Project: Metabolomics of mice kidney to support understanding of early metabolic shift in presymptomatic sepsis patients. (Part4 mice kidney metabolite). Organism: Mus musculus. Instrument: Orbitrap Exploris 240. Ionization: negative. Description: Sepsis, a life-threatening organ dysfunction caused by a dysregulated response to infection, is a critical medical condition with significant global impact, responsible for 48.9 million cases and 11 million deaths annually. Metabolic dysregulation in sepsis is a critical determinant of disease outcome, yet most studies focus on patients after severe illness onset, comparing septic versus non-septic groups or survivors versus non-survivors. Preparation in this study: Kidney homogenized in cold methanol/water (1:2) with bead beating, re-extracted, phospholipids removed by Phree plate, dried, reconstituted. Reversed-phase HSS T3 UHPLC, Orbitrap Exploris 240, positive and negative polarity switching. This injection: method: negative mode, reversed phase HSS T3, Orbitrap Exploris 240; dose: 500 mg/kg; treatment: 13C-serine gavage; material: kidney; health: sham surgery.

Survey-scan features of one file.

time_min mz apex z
13.67 191.932 4.6e4 -
13.69 121.913 4.6e4 -
13.71 132.923 2.6e5 -
13.71 219.951 2.0e5 -
13.71 338.874 1.7e5 -
13.71 223.901 1.4e5 -
13.71 102.932 1.4e5 -
13.71 158.939 1.1e5 -
13.71 114.949 1.1e5 -
13.71 175.962 9.6e4 -
13.71 202.929 8.2e4 -
13.71 116.921 5.3e4 -
13.71 89.941 4.4e4 -
13.71 135.895 4.3e4 -
13.71 527.808 4.1e4 -
13.72 182.902 4.6e4 -
13.72 657.749 4.2e4 -
13.75 173.876 4.2e4 -
13.75 99.962 4.2e4 -
13.76 346.863 4.3e4 -
13.77 304.915 5.8e4 -
13.77 302.874 4.0e4 -
13.79 353.849 4.1e4 -
13.88 260.902 4.1e4 -
13.88 398.887 4.0e4 -
13.90 130.984 4.1e4 -
13.91 189.858 4.6e4 -
13.91 544.819 4.1e4 -
13.94 219.951 1.2e5 -
13.94 402.867 4.8e4 -
13.94 500.785 4.2e4 -
13.94 437.814 4.2e4 -
13.95 462.878 7.8e4 -
13.97 288.936 4.7e4 -
13.99 747.691 5.3e4 -
14.03 257.919 4.4e4 -
14.04 216.870 4.1e4 -
14.05 349.903 4.1e4 -
14.09 414.851 4.3e4 -
14.12 209.919 4.2e4 -
14.13 246.908 4.7e4 -
14.13 598.854 4.0e4 -
14.15 132.923 2.7e5 -
14.18 175.942 4.1e4 -
14.18 342.825 4.0e4 -
14.20 515.823 1.5e5 -
14.20 200.852 5.6e4 -
14.20 162.934 5.4e4 -
14.20 544.819 4.8e4 -
14.20 197.808 4.0e4 -
14.21 306.925 4.1e4 -
14.23 527.808 7.8e4 -
14.23 530.806 5.6e4 -
14.23 678.795 5.4e4 -
14.23 469.782 4.7e4 -
14.23 280.869 4.4e4 -
14.25 271.874 4.8e4 -
14.26 142.929 3.1e5 -
14.26 202.857 2.7e5 -
14.26 241.914 2.4e5 -
14.26 312.836 2.3e5 1
14.26 244.849 2.3e5 -
14.26 307.893 2.1e5 -
14.26 259.872 2.1e5 -
14.26 235.827 2.0e5 -
14.26 229.862 1.9e5 -
14.26 127.942 1.7e5 -
14.26 350.858 1.5e5 -
14.26 174.926 1.4e5 -
14.26 136.892 1.3e5 -
14.26 297.864 1.3e5 -
14.26 393.839 1.3e5 -
14.26 131.935 9.9e4 -
14.26 261.851 9.4e4 -
14.26 216.854 8.5e4 -
14.26 262.858 8.4e4 -
14.26 378.778 8.4e4 -
14.26 146.928 6.9e4 -
14.26 219.833 6.7e4 -
14.26 181.862 6.3e4 -
14.26 237.825 6.3e4 -
14.26 502.780 6.2e4 -
14.26 199.865 5.9e4 -
14.26 336.879 5.7e4 -
14.26 158.901 5.6e4 -
14.26 482.811 5.1e4 -
14.26 115.903 4.5e4 -
14.26 421.842 4.1e4 -
14.26 210.916 4.0e4 -
14.27 201.867 2.4e5 -
14.27 135.895 5.4e4 -
14.27 182.902 5.2e4 -
14.27 349.867 4.1e4 -
14.28 500.784 1.5e5 -
14.28 223.902 1.5e5 -
14.28 355.158 6.2e4 -
14.28 311.843 5.5e4 -
14.28 89.941 4.9e4 -
14.28 418.846 4.8e4 -
14.28 525.772 4.6e4 -
